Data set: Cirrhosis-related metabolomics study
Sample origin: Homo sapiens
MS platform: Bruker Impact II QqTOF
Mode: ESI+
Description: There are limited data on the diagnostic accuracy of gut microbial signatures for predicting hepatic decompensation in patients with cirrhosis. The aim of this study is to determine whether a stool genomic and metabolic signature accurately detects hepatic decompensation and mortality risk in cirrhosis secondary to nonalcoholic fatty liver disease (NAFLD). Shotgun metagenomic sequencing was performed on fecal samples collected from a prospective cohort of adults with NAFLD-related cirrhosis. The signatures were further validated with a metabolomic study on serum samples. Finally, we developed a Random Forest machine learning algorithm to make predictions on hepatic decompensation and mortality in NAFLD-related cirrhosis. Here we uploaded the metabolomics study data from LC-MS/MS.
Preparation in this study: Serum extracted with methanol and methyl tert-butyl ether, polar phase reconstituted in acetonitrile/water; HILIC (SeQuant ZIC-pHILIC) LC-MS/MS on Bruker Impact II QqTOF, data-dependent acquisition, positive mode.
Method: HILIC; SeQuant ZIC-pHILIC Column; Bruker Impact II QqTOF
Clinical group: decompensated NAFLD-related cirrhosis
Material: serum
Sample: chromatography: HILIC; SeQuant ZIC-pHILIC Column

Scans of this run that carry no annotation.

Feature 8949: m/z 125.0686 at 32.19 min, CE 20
strong (>30%): 125.070

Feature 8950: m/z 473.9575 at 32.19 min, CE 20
strong (>30%): 464.958 473.959

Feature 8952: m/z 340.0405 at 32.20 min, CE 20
strong (>30%): 90.055 338.340

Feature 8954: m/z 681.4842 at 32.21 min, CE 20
strong (>30%): 663.451 664.457
medium (5-30%): 607.388 608.392 665.455

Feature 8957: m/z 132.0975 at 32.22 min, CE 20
strong (>30%): 86.096

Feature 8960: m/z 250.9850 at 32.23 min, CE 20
strong (>30%): 196.965 223.976 241.986 250.987

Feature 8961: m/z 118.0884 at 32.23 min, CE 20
strong (>30%): 72.081

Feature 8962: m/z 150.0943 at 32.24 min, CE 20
strong (>30%): 150.089

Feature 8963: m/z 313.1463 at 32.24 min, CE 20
strong (>30%): 91.054 149.022

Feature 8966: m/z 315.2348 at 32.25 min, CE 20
strong (>30%): 91.054 149.023

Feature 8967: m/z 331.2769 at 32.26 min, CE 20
strong (>30%): 91.054

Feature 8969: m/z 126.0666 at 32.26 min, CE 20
strong (>30%): 125.071
